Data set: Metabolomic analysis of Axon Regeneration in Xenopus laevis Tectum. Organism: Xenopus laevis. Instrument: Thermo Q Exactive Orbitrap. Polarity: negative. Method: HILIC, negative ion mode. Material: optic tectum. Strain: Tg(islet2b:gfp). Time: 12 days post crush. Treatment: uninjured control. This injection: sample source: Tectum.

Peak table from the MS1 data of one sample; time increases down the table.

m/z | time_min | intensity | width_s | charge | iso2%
381.1610 | 2.30 | 3.7e4 | 5 | - | -
287.1519 | 2.30 | 3.7e4 | 5 | - | -
228.9942 | 2.30 | 3.7e4 | 4 | - | -
146.9076 | 2.30 | 3.6e4 | 4 | - | -
317.7325 | 2.30 | 3.6e4 | 5 | - | -
82.9530 | 2.30 | 3.6e4 | 4 | - | -
98.9058 | 2.30 | 3.5e4 | 4 | - | -
307.9611 | 2.30 | 3.4e4 | 4 | - | -
484.2650 | 2.30 | 3.4e4 | 4 | - | -
316.8750 | 2.30 | 3.4e4 | 4 | - | -
210.8672 | 2.30 | 3.4e4 | 3 | - | -
256.0499 | 2.30 | 3.3e4 | 5 | - | -
172.0830 | 2.30 | 3.3e4 | 20 | - | -
257.7684 | 2.30 | 3.2e4 | 4 | - | -
263.1154 | 2.30 | 3.2e4 | 4 | - | -
126.8802 | 2.30 | 3.1e4 | 4 | - | -
172.0275 | 2.30 | 3.0e4 | 8 | - | -
215.8770 | 2.30 | 2.9e4 | 3 | - | -
71.5204 | 2.30 | 2.9e4 | 6 | - | -
118.0037 | 2.30 | 2.9e4 | 5 | - | -
219.0905 | 2.30 | 2.8e4 | 5 | - | -
236.0809 | 2.30 | 2.8e4 | 5 | - | -
153.8994 | 2.30 | 2.8e4 | 4 | - | -
145.9410 | 2.30 | 2.8e4 | 5 | - | -
170.8836 | 2.30 | 2.7e4 | 3 | - | -
316.7272 | 2.30 | 2.7e4 | 6 | - | -
144.8942 | 2.30 | 2.5e4 | 5 | - | -
250.1119 | 2.30 | 2.5e4 | 5 | - | -
215.8685 | 2.30 | 2.4e4 | 4 | - | -
250.8845 | 2.30 | 2.4e4 | 5 | - | -
166.8326 | 2.30 | 2.4e4 | 4 | - | -
102.9558 | 2.30 | 2.3e4 | 7 | - | -
336.0784 | 2.30 | 2.2e4 | 5 | - | -
438.2440 | 2.30 | 2.2e4 | 5 | - | -
172.0935 | 2.30 | 2.1e4 | 5 | - | -
135.0750 | 2.30 | 2.1e4 | 8 | - | -
281.1260 | 2.30 | 2.1e4 | 9 | - | -
172.0787 | 2.30 | 2.0e4 | 7 | - | -
172.1476 | 2.30 | 2.0e4 | 7 | - | -
342.1201 | 2.30 | 2.0e4 | 4 | - | -
512.2958 | 2.30 | 2.0e4 | 7 | - | -
108.9347 | 2.30 | 2.0e4 | 4 | - | -
297.1534 | 2.30 | 1.9e4 | 4 | - | -
144.8929 | 2.30 | 1.9e4 | 4 | - | -
152.9248 | 2.30 | 1.9e4 | 6 | - | -
636.3702 | 2.30 | 1.8e4 | 4 | - | -
321.1033 | 2.30 | 1.8e4 | 5 | - | -
179.9023 | 2.30 | 1.7e4 | 4 | - | -
261.0233 | 2.30 | 1.7e4 | 4 | - | -
217.8741 | 2.30 | 1.7e4 | 4 | - | -
121.9122 | 2.30 | 1.7e4 | 3 | - | -
177.0126 | 2.30 | 1.6e4 | 7 | - | -
124.8901 | 2.30 | 1.6e4 | 3 | - | -
110.9748 | 2.30 | 1.6e4 | 7 | - | -
383.1578 | 2.30 | 1.6e4 | 7 | - | -
242.8876 | 2.30 | 1.6e4 | 5 | - | -
217.8655 | 2.30 | 1.6e4 | 3 | - | -
245.9476 | 2.30 | 1.6e4 | 7 | - | -
87.7235 | 2.30 | 1.6e4 | 5 | - | -
339.2003 | 2.30 | 1.5e4 | 5 | - | -
188.8577 | 2.30 | 1.5e4 | 3 | - | -
263.8823 | 2.30 | 1.5e4 | 6 | - | -
87.7225 | 2.30 | 1.4e4 | 4 | - | -
100.9031 | 2.30 | 1.4e4 | 3 | - | -
121.0035 | 2.30 | 1.4e4 | 8 | - | -
156.8730 | 2.30 | 1.4e4 | 4 | - | -
133.9909 | 2.30 | 1.4e4 | 3 | - | -
355.1398 | 2.30 | 1.3e4 | 4 | - | -
264.0090 | 2.30 | 1.3e4 | 5 | - | -
339.2335 | 2.30 | 1.2e4 | 6 | - | -
193.0351 | 2.30 | 1.2e4 | 7 | - | -
89.0233 | 2.30 | 1.1e4 | 5 | - | -
129.0548 | 2.30 | 1.1e4 | 13 | - | -
368.0847 | 2.30 | 1.1e4 | 8 | - | -
84.9500 | 2.30 | 1.1e4 | 14 | - | -
437.2223 | 2.30 | 1.1e4 | 3 | - | -
789.5331 | 2.30 | 1.1e4 | 8 | - | -
259.0012 | 2.30 | 1.1e4 | 19 | - | -
264.9348 | 2.30 | 1.0e4 | 6 | - | -
75.0076 | 2.30 | 1.0e4 | 5 | - | -
231.0711 | 2.30 | 9.8e3 | 9 | - | -
131.0341 | 2.30 | 9.7e3 | 6 | - | -
87.7249 | 2.30 | 9.7e3 | 6 | - | -
84.0079 | 2.30 | 9.4e3 | 10 | - | -
88.0029 | 2.30 | 9.2e3 | 5 | - | -
312.7317 | 2.31 | 4.8e4 | 4 | - | -
82.9706 | 2.31 | 2.2e4 | 6 | - | -
87.7205 | 2.33 | 1.2e4 | 7 | - | -
80.9737 | 2.35 | 2.3e5 | 12 | - | -
113.9878 | 2.35 | 5.1e4 | 5 | - | -
167.8359 | 2.37 | 1.1e4 | 3 | - | -
165.0004 | 2.40 | 2.4e5 | 4 | - | -
68.9945 | 2.42 | 2.6e5 | 9 | - | -
136.8610 | 2.42 | 2.3e5 | 7 | - | -
173.0844 | 2.42 | 1.4e5 | 4 | - | -
265.8776 | 2.42 | 1.4e5 | 7 | - | -
157.8704 | 2.42 | 1.2e5 | 7 | - | -
123.9011 | 2.42 | 8.8e4 | 7 | - | -
112.9823 | 2.42 | 8.8e4 | 8 | - | -
292.8967 | 2.42 | 8.7e4 | 6 | - | -
172.0832 | 2.42 | 8.5e4 | 4 | - | -
138.8592 | 2.42 | 8.1e4 | 4 | - | -
227.7939 | 2.42 | 6.6e4 | 6 | - | -
239.9037 | 2.42 | 5.3e4 | 8 | - | -
245.8950 | 2.42 | 5.0e4 | 8 | - | -
215.8800 | 2.42 | 4.4e4 | 3 | - | -
234.7616 | 2.42 | 3.2e4 | 8 | - | -
180.8780 | 2.42 | 2.8e4 | 4 | - | -
187.0049 | 2.42 | 2.2e4 | 7 | - | -
258.9161 | 2.42 | 2.0e4 | 7 | - | -
228.0102 | 2.42 | 1.9e4 | 7 | - | -
228.7986 | 2.42 | 1.9e4 | 7 | - | -
112.9805 | 2.42 | 1.6e4 | 9 | - | -
144.8940 | 2.42 | 1.5e4 | 8 | - | -
213.9165 | 2.42 | 1.3e4 | 5 | - | -
192.9282 | 2.42 | 1.1e4 | 12 | - | -
191.8547 | 2.47 | 3.8e5 | 4 | - | -
421.2272 | 2.47 | 3.3e5 | 7 | 1 | 4
222.8297 | 2.47 | 3.2e5 | 5 | - | -
224.8268 | 2.47 | 3.0e5 | 5 | - | -
139.0011 | 2.47 | 2.6e5 | 5 | - | -
185.8653 | 2.47 | 2.5e5 | 4 | - | -
328.1284 | 2.47 | 2.5e5 | 5 | 1 | -
173.0846 | 2.47 | 2.3e5 | 5 | - | -
212.8845 | 2.47 | 2.2e5 | 6 | - | -
207.8366 | 2.47 | 2.0e5 | 4 | - | -
205.8394 | 2.47 | 1.8e5 | 5 | - | -
226.9784 | 2.47 | 1.8e5 | 8 | - | -
138.8593 | 2.47 | 1.8e5 | 3 | - | -
300.0970 | 2.47 | 1.7e5 | 5 | 1 | -
180.8992 | 2.47 | 1.7e5 | 4 | - | -
224.8035 | 2.47 | 1.7e5 | 3 | - | -
243.8996 | 2.47 | 1.7e5 | 6 | - | -
164.0042 | 2.47 | 1.5e5 | 5 | - | -
314.1127 | 2.47 | 1.5e5 | 5 | 1 | -
170.8703 | 2.47 | 1.4e5 | 4 | - | -
191.0001 | 2.47 | 1.3e5 | 4 | - | -
148.0066 | 2.47 | 1.3e5 | 4 | - | -
107.9928 | 2.47 | 1.2e5 | 4 | - | -
159.8687 | 2.47 | 1.2e5 | 6 | - | -
594.3230 | 2.47 | 1.2e5 | 4 | 1 | -
197.8894 | 2.47 | 1.2e5 | 7 | - | -
235.9262 | 2.47 | 1.1e5 | 7 | - | -
146.9378 | 2.47 | 1.1e5 | 7 | - | -
345.1839 | 2.47 | 1.1e5 | 4 | 1 | -
226.8239 | 2.47 | 1.0e5 | 4 | - | -
218.8171 | 2.47 | 9.8e4 | 4 | - | -
141.8673 | 2.47 | 9.3e4 | 4 | - | -
238.8583 | 2.47 | 9.3e4 | 6 | - | -
111.0190 | 2.47 | 8.8e4 | 4 | - | -
189.9312 | 2.47 | 8.7e4 | 4 | - | -
172.8673 | 2.47 | 8.6e4 | 4 | - | -
186.8972 | 2.47 | 8.4e4 | 7 | - | -
159.8780 | 2.47 | 8.2e4 | 4 | - | -
220.8141 | 2.47 | 8.2e4 | 5 | - | -
207.9184 | 2.47 | 8.1e4 | 4 | - | -
178.8798 | 2.47 | 7.7e4 | 8 | - | -
226.8017 | 2.47 | 7.4e4 | 7 | - | -
128.9587 | 2.47 | 7.4e4 | 4 | - | -
287.0783 | 2.47 | 7.3e4 | 5 | 1 | -
209.0677 | 2.47 | 6.4e4 | 9 | - | -
273.8277 | 2.47 | 6.0e4 | 4 | - | -
138.0047 | 2.47 | 6.0e4 | 7 | - | -
143.8643 | 2.47 | 6.0e4 | 4 | - | -
135.9701 | 2.47 | 5.9e4 | 5 | - | -
275.8246 | 2.47 | 5.9e4 | 4 | - | -
82.9530 | 2.47 | 5.6e4 | 4 | - | -
332.1233 | 2.47 | 5.6e4 | 6 | - | -
209.8335 | 2.47 | 5.6e4 | 6 | - | -
166.8326 | 2.47 | 5.5e4 | 4 | - | -
230.7663 | 2.47 | 5.4e4 | 7 | - | -
240.8554 | 2.47 | 5.3e4 | 7 | - | -
199.8866 | 2.47 | 5.2e4 | 5 | - | -
277.1311 | 2.47 | 5.2e4 | 4 | - | -
182.8963 | 2.47 | 5.1e4 | 4 | - | -
168.8864 | 2.47 | 5.0e4 | 6 | - | -
105.9593 | 2.47 | 4.5e4 | 7 | - | -
325.1848 | 2.47 | 4.5e4 | 4 | - | -
89.0233 | 2.47 | 4.2e4 | 5 | - | -
188.9328 | 2.47 | 4.2e4 | 4 | - | -
161.8750 | 2.47 | 4.2e4 | 6 | - | -
264.1358 | 2.47 | 4.2e4 | 8 | 1 | -
267.8747 | 2.47 | 4.1e4 | 6 | - | -
135.0749 | 2.47 | 4.1e4 | 3 | - | -
307.9613 | 2.47 | 4.0e4 | 4 | - | -
206.1128 | 2.47 | 4.0e4 | 6 | - | -
142.8958 | 2.47 | 4.0e4 | 5 | - | -
231.9317 | 2.47 | 4.0e4 | 6 | - | -
381.1607 | 2.47 | 3.9e4 | 4 | - | -
146.9651 | 2.47 | 3.9e4 | 4 | - | -
249.0995 | 2.47 | 3.5e4 | 4 | - | -
175.9806 | 2.47 | 3.4e4 | 6 | - | -
129.9749 | 2.47 | 3.2e4 | 4 | - | -
249.8490 | 2.47 | 3.2e4 | 4 | - | -
248.8873 | 2.47 | 3.1e4 | 4 | - | -
263.1153 | 2.47 | 3.1e4 | 5 | - | -
180.9726 | 2.47 | 3.1e4 | 4 | - | -
190.0037 | 2.47 | 3.0e4 | 5 | - | -
160.0222 | 2.47 | 3.0e4 | 5 | - | -
188.8943 | 2.47 | 2.9e4 | 4 | - | -
